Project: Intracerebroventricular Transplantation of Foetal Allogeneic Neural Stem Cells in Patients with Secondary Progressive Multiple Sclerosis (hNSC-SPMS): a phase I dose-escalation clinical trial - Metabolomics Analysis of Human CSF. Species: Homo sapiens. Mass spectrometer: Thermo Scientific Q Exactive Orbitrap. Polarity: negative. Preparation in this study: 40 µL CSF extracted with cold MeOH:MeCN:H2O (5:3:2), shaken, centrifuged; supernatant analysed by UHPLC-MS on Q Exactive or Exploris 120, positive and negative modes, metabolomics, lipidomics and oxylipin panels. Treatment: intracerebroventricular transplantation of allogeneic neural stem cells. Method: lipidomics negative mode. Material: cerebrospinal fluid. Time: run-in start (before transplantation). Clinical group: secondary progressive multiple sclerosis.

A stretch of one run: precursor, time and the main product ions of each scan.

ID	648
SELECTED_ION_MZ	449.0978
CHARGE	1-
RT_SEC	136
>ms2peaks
add_peak(208.9756, 217)
add_peak(225.0064, 79)
add_peak(227.0057, 102)
add_peak(268.9438, 234)
add_peak(282.9949, 401)
add_peak(299.0262, 999)
add_peak(342.9630, 243)
add_peak(358.9907, 188)
add_peak(377.0032, 120)
add_peak(389.0769, 104)

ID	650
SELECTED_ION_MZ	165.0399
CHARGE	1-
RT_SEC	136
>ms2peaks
add_peak(74.9893, 74)
add_peak(91.0206, 41)
add_peak(93.0000, 45)
add_peak(149.0085, 999)
add_peak(150.0080, 16)
add_peak(165.0399, 162)

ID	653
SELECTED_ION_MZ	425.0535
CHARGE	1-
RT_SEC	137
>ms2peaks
add_peak(135.9058, 602)
add_peak(139.8804, 688)
add_peak(299.0276, 999)
add_peak(310.3676, 559)

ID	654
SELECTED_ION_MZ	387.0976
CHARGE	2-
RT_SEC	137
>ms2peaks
add_peak(89.0412, 118)
add_peak(93.7106, 115)
add_peak(149.0087, 329)
add_peak(165.0400, 143)
add_peak(202.1420, 122)
add_peak(212.3184, 112)
add_peak(264.9843, 190)
add_peak(281.0152, 138)
add_peak(297.0476, 999)
add_peak(299.0279, 196)

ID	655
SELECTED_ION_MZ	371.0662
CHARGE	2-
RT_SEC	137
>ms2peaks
add_peak(53.4105, 54)
add_peak(65.3239, 61)
add_peak(89.0413, 463)
add_peak(116.1556, 63)
add_peak(117.9503, 66)
add_peak(146.2260, 65)
add_peak(149.0084, 445)
add_peak(169.7607, 65)
add_peak(223.0279, 999)
add_peak(328.6887, 64)

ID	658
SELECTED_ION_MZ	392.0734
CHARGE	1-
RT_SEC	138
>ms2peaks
add_peak(209.9760, 140)
add_peak(210.9733, 144)
add_peak(211.9731, 152)
add_peak(283.9954, 205)
add_peak(284.9938, 274)
add_peak(285.9927, 494)
add_peak(300.0266, 306)
add_peak(301.0238, 384)
add_peak(302.0248, 999)
add_peak(304.0033, 127)

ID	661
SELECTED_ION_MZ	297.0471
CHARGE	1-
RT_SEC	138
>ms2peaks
add_peak(95.8700, 28)
add_peak(149.0085, 533)
add_peak(236.2841, 33)
add_peak(264.9847, 392)
add_peak(281.0162, 187)
add_peak(282.9951, 49)
add_peak(297.0472, 999)

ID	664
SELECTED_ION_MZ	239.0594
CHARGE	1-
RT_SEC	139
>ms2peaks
add_peak(74.9893, 30)
add_peak(91.0207, 111)
add_peak(92.9999, 16)
add_peak(149.0083, 15)
add_peak(223.0280, 999)

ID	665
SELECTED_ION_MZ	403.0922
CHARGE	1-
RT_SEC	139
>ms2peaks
add_peak(77.9725, 40)
add_peak(89.0416, 89)
add_peak(89.9413, 35)
add_peak(264.9848, 264)
add_peak(281.0165, 89)
add_peak(282.9953, 56)
add_peak(299.0271, 125)
add_peak(313.0424, 999)
add_peak(387.0588, 66)

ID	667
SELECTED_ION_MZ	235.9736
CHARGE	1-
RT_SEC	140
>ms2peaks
add_peak(59.0124, 999)
add_peak(60.0157, 24)
add_peak(87.8648, 24)
add_peak(109.0999, 25)
add_peak(113.8592, 28)
add_peak(186.7765, 26)

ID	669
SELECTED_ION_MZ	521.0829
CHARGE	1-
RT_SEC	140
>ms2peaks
add_peak(89.0415, 671)
add_peak(282.9962, 306)
add_peak(340.9445, 254)
add_peak(340.9809, 999)
add_peak(431.0333, 501)
add_peak(521.0829, 364)

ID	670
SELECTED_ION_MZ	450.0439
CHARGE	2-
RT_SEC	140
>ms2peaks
add_peak(268.9439, 439)
add_peak(269.9427, 623)
add_peak(282.9953, 252)
add_peak(283.9955, 328)
add_peak(300.0275, 999)
add_peak(342.9624, 284)
add_peak(343.9618, 830)
add_peak(359.9934, 694)
add_peak(378.0031, 284)
add_peak(450.0446, 989)

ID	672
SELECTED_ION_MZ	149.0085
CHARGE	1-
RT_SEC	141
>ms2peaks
add_peak(59.9661, 6)
add_peak(74.9893, 70)
add_peak(92.9999, 52)
add_peak(105.8512, 6)
add_peak(149.0085, 999)

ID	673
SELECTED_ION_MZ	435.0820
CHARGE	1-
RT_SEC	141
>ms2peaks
add_peak(59.0124, 196)
add_peak(208.9758, 133)
add_peak(282.9950, 396)
add_peak(299.0267, 999)
add_peak(352.4309, 42)
add_peak(389.0762, 116)

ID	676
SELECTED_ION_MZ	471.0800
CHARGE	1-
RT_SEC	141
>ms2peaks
add_peak(199.8494, 58)
add_peak(208.9758, 142)
add_peak(249.0298, 85)
add_peak(282.9954, 343)
add_peak(299.0267, 999)
add_peak(357.0137, 119)
add_peak(378.4449, 63)
add_peak(389.0756, 89)
add_peak(395.0238, 70)
add_peak(411.0505, 70)

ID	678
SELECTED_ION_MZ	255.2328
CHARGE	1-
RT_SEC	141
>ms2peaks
add_peak(255.2329, 999)

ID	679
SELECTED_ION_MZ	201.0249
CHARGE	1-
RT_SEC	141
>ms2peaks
add_peak(59.0124, 999)
add_peak(157.0349, 52)
add_peak(159.0137, 50)
add_peak(201.0249, 110)

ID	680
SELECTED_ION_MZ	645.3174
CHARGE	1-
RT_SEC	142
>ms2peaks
add_peak(84.9738, 108)
add_peak(173.8254, 123)
add_peak(208.9761, 271)
add_peak(255.2328, 190)
add_peak(272.1452, 111)
add_peak(282.9955, 252)
add_peak(299.0266, 999)
add_peak(389.0782, 365)
add_peak(498.6916, 136)
add_peak(616.5060, 125)

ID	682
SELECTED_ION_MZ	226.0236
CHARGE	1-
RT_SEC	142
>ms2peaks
add_peak(74.9895, 30)
add_peak(93.0001, 26)
add_peak(118.0657, 21)
add_peak(149.0083, 27)
add_peak(150.0078, 56)
add_peak(162.0745, 23)
add_peak(209.9751, 66)
add_peak(226.0261, 999)

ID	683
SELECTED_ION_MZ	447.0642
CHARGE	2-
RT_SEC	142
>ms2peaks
add_peak(54.8777, 42)
add_peak(68.3321, 36)
add_peak(88.5999, 36)
add_peak(112.4618, 45)
add_peak(208.9764, 122)
add_peak(223.0282, 278)
add_peak(225.0073, 999)
add_peak(225.0282, 78)
add_peak(243.0187, 72)
add_peak(357.0135, 277)

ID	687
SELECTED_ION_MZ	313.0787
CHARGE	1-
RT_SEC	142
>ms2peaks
add_peak(59.9658, 23)
add_peak(74.9893, 112)
add_peak(89.0415, 65)
add_peak(91.0207, 999)
add_peak(92.9999, 138)
add_peak(120.8631, 13)
add_peak(223.0281, 454)
add_peak(264.9849, 18)
add_peak(267.8357, 15)
add_peak(297.0479, 51)

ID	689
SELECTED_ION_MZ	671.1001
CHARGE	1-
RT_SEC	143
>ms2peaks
add_peak(89.8849, 26)
add_peak(99.0943, 23)
add_peak(221.9352, 31)
add_peak(490.9278, 51)
add_peak(490.9996, 999)

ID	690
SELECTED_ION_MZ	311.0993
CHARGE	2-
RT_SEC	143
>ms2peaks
add_peak(89.0415, 674)
add_peak(149.0085, 86)
add_peak(163.5211, 49)
add_peak(221.0485, 253)
add_peak(223.0279, 119)
add_peak(261.3148, 51)
add_peak(279.0371, 202)
add_peak(305.3306, 52)
add_peak(311.0994, 999)
add_peak(317.0493, 52)

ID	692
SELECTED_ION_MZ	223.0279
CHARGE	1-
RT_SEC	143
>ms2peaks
add_peak(74.9893, 51)
add_peak(92.9997, 18)
add_peak(149.0085, 39)
add_peak(206.9969, 22)
add_peak(223.0280, 999)

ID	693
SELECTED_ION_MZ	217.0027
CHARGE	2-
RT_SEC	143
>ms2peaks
add_peak(53.6983, 22)
add_peak(59.0124, 999)
add_peak(70.2983, 20)
add_peak(81.6675, 19)
add_peak(100.7149, 25)
add_peak(132.9807, 53)
add_peak(174.9916, 389)
add_peak(179.8807, 19)
add_peak(211.9284, 33)
add_peak(217.0029, 193)

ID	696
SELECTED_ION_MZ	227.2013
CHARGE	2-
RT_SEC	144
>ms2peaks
add_peak(103.2123, 59)
add_peak(151.0050, 62)
add_peak(178.0103, 55)
add_peak(205.7265, 56)
add_peak(208.9753, 160)
add_peak(209.9720, 54)
add_peak(210.9544, 63)
add_peak(210.9723, 72)
add_peak(219.0464, 56)
add_peak(227.2013, 999)

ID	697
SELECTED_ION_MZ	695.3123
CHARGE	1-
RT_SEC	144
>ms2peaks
add_peak(59.0124, 999)
add_peak(74.9784, 102)
add_peak(88.9045, 118)
add_peak(318.0152, 132)
add_peak(616.7092, 128)
add_peak(695.3108, 223)

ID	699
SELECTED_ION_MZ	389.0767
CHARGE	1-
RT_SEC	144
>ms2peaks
add_peak(89.0417, 13)
add_peak(208.9758, 316)
add_peak(266.9635, 98)
add_peak(281.0154, 20)
add_peak(282.9953, 559)
add_peak(299.0266, 999)
add_peak(301.0057, 89)
add_peak(317.0379, 15)
add_peak(373.0443, 55)
add_peak(389.0768, 20)

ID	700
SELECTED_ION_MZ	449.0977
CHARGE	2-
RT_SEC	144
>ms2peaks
add_peak(208.9757, 214)
add_peak(225.0067, 110)
add_peak(268.9433, 693)
add_peak(282.9951, 434)
add_peak(299.0266, 999)
add_peak(340.9827, 125)
add_peak(342.9619, 838)
add_peak(358.9922, 553)
add_peak(377.0048, 232)
add_peak(389.0775, 100)

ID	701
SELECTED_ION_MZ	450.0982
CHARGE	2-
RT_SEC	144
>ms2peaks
add_peak(268.9436, 543)
add_peak(269.9438, 776)
add_peak(282.9953, 268)
add_peak(283.9968, 386)
add_peak(299.0271, 358)
add_peak(300.0269, 999)
add_peak(342.9601, 278)
add_peak(343.9612, 956)
add_peak(359.9938, 734)
add_peak(390.0789, 227)

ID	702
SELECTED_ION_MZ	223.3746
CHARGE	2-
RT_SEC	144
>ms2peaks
add_peak(74.9893, 999)
add_peak(92.9999, 400)
add_peak(149.0085, 658)
add_peak(206.9967, 376)
add_peak(223.3724, 120)
add_peak(241.0387, 229)

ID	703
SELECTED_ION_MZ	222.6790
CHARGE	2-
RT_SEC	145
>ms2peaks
add_peak(74.9893, 999)
add_peak(93.0000, 462)
add_peak(149.0084, 691)
add_peak(206.9965, 476)
add_peak(241.0388, 290)

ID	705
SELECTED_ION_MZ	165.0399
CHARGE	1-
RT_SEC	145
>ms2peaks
add_peak(74.9893, 72)
add_peak(91.0207, 42)
add_peak(92.9999, 47)
add_peak(149.0085, 999)
add_peak(150.0083, 16)
add_peak(165.0399, 150)

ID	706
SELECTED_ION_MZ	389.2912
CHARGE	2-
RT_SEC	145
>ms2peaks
add_peak(59.0123, 30)
add_peak(208.9758, 352)
add_peak(266.9637, 115)
add_peak(282.9952, 684)
add_peak(283.9960, 25)
add_peak(299.0266, 999)
add_peak(300.0274, 25)
add_peak(301.0057, 99)
add_peak(317.0363, 23)
add_peak(373.0455, 55)

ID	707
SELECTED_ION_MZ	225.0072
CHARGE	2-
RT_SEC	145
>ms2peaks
add_peak(74.9893, 999)
add_peak(76.9861, 314)
add_peak(92.9999, 482)
add_peak(94.9968, 259)
add_peak(149.0081, 473)
add_peak(151.0048, 430)
add_peak(208.9751, 298)
add_peak(208.9935, 569)
add_peak(243.0358, 458)

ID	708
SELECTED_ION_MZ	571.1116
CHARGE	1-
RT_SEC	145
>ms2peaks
add_peak(53.7361, 700)
add_peak(65.7936, 719)
add_peak(87.2685, 751)
add_peak(91.9976, 999)
add_peak(100.4355, 746)
add_peak(113.3183, 712)
add_peak(146.4039, 805)
add_peak(226.3175, 720)
add_peak(259.7402, 891)
add_peak(442.9393, 844)

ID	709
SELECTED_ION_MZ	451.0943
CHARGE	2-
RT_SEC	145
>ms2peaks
add_peak(72.9617, 207)
add_peak(268.9439, 318)
add_peak(270.9405, 999)
add_peak(282.9974, 246)
add_peak(284.9924, 477)
add_peak(301.0240, 838)
add_peak(340.6966, 205)
add_peak(344.9591, 716)
add_peak(360.9913, 767)
add_peak(379.0028, 255)

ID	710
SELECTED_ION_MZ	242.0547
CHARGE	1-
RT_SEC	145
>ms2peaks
add_peak(91.0207, 49)
add_peak(92.0196, 30)
add_peak(92.9998, 15)
add_peak(93.0176, 30)
add_peak(224.0284, 149)
add_peak(225.0247, 80)
add_peak(226.0258, 999)

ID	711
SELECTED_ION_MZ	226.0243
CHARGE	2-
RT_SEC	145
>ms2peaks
add_peak(74.9892, 18)
add_peak(76.9860, 14)
add_peak(92.9998, 19)
add_peak(93.9995, 16)
add_peak(94.9968, 13)
add_peak(150.0080, 19)
add_peak(209.9756, 12)
add_peak(209.9944, 27)
add_peak(226.0258, 999)
add_peak(244.0371, 24)

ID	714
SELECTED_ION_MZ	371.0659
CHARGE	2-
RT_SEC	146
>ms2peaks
add_peak(76.3094, 63)
add_peak(88.8797, 66)
add_peak(89.0415, 698)
add_peak(99.5733, 60)
add_peak(149.0086, 323)
add_peak(223.0280, 999)

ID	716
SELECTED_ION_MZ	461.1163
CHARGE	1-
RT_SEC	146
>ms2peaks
add_peak(89.0414, 906)
add_peak(223.0267, 45)
add_peak(281.0158, 306)
add_peak(282.9964, 77)
add_peak(325.0357, 35)
add_peak(339.0043, 203)
add_peak(355.0338, 49)
add_peak(371.0662, 999)
add_peak(445.0851, 148)
add_peak(461.1181, 62)

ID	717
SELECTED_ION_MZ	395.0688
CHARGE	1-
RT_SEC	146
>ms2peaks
add_peak(136.9257, 103)
add_peak(205.0205, 377)
add_peak(247.0306, 999)
add_peak(395.0698, 169)

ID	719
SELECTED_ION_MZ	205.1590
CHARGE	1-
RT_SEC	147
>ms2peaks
add_peak(96.9217, 25)
add_peak(154.0803, 24)
add_peak(189.1269, 31)
add_peak(205.1593, 999)

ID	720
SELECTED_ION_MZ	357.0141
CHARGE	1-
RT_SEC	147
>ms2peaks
add_peak(50.9888, 96)
add_peak(107.0468, 108)
add_peak(149.0089, 165)
add_peak(297.0479, 371)
add_peak(299.0247, 219)
add_peak(357.0128, 999)

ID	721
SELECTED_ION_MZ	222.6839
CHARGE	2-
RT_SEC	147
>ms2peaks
add_peak(74.9893, 999)
add_peak(92.9999, 428)
add_peak(145.0255, 85)
add_peak(149.0085, 698)
add_peak(206.9969, 439)
add_peak(241.0383, 229)

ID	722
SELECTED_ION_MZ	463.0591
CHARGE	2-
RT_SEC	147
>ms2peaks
add_peak(89.0414, 999)
add_peak(105.8294, 134)
add_peak(224.6669, 136)
add_peak(282.9586, 253)
add_peak(282.9930, 127)
add_peak(356.9803, 195)
add_peak(357.0332, 159)
add_peak(373.0098, 500)
add_peak(373.0642, 871)
add_peak(463.0592, 316)

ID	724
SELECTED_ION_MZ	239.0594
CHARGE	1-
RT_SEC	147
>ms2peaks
add_peak(74.9893, 33)
add_peak(91.0207, 99)
add_peak(93.0000, 13)
add_peak(149.0087, 12)
add_peak(223.0280, 999)

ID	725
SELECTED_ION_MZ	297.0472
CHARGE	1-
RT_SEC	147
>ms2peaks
add_peak(74.9893, 32)
add_peak(89.0414, 22)
add_peak(93.0000, 32)
add_peak(149.0085, 716)
add_peak(223.0288, 38)
add_peak(225.0066, 18)
add_peak(264.9849, 412)
add_peak(281.0158, 259)
add_peak(282.9967, 36)
add_peak(297.0474, 999)

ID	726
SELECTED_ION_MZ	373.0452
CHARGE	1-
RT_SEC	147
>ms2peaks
add_peak(74.9895, 35)
add_peak(89.0415, 143)
add_peak(91.0206, 223)
add_peak(225.0080, 56)
add_peak(225.0269, 41)
add_peak(266.9638, 108)
add_peak(282.9952, 999)
add_peak(357.0145, 301)
add_peak(358.9940, 59)
add_peak(373.0451, 448)

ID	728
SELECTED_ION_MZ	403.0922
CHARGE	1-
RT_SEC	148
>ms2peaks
add_peak(89.0415, 118)
add_peak(222.9911, 35)
add_peak(264.9848, 332)
add_peak(281.0147, 105)
add_peak(282.9947, 70)
add_peak(297.0096, 80)
add_peak(299.0258, 114)
add_peak(301.0066, 47)
add_peak(313.0424, 999)
add_peak(387.0612, 103)

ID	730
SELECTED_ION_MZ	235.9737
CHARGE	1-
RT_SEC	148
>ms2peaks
add_peak(52.2292, 27)
add_peak(52.9212, 28)
add_peak(59.0124, 999)
add_peak(68.2981, 30)
add_peak(74.4969, 35)
add_peak(110.1998, 29)
add_peak(140.2588, 31)
add_peak(143.2467, 31)
add_peak(149.4080, 30)
add_peak(191.9850, 50)

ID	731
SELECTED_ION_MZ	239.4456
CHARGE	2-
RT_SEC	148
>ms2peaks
add_peak(74.9893, 38)
add_peak(91.0207, 115)
add_peak(93.0000, 16)
add_peak(149.0089, 14)
add_peak(223.0280, 999)
add_peak(224.0284, 184)
add_peak(241.0392, 15)

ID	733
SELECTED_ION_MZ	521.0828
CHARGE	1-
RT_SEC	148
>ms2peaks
add_peak(74.0056, 176)
add_peak(89.0415, 632)
add_peak(169.1244, 198)
add_peak(173.1288, 225)
add_peak(270.8761, 186)
add_peak(340.9832, 999)
add_peak(431.0322, 591)
add_peak(521.0849, 489)

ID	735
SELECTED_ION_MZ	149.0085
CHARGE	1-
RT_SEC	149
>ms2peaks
add_peak(59.9658, 8)
add_peak(74.9893, 57)
add_peak(93.0000, 47)
add_peak(149.0085, 999)

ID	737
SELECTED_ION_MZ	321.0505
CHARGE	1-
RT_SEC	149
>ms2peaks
add_peak(59.0304, 88)
add_peak(223.0280, 448)
add_peak(244.7218, 140)
add_peak(261.0418, 223)
add_peak(279.0396, 999)
add_peak(311.7927, 114)
add_peak(321.0500, 552)

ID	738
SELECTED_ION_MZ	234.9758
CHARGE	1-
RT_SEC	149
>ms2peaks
add_peak(51.0822, 28)
add_peak(54.0630, 28)
add_peak(59.0124, 999)
add_peak(131.9718, 58)
add_peak(132.0361, 45)
add_peak(141.9518, 51)
add_peak(207.9529, 72)

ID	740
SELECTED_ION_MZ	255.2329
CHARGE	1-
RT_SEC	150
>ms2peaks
add_peak(53.0401, 6)
add_peak(255.2329, 999)

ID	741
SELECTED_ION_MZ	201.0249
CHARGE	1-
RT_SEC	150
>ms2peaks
add_peak(59.0124, 999)
add_peak(59.0592, 10)
add_peak(157.0347, 61)
add_peak(159.0138, 58)
add_peak(201.0251, 149)

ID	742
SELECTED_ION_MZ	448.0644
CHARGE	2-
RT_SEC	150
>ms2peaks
add_peak(89.0411, 165)
add_peak(221.8343, 166)
add_peak(223.0280, 455)
add_peak(224.0299, 420)
add_peak(225.0077, 999)
add_peak(226.0074, 773)
add_peak(267.9650, 174)
add_peak(357.0133, 180)
add_peak(358.0157, 383)
add_peak(448.0689, 182)

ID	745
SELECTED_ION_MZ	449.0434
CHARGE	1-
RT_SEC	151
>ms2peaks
add_peak(223.0284, 139)
add_peak(225.0070, 361)
add_peak(227.0049, 306)
add_peak(268.9428, 892)
add_peak(299.0265, 138)
add_peak(340.9829, 279)
add_peak(342.9612, 999)
add_peak(358.9908, 729)
add_peak(377.0034, 304)
add_peak(449.0428, 923)
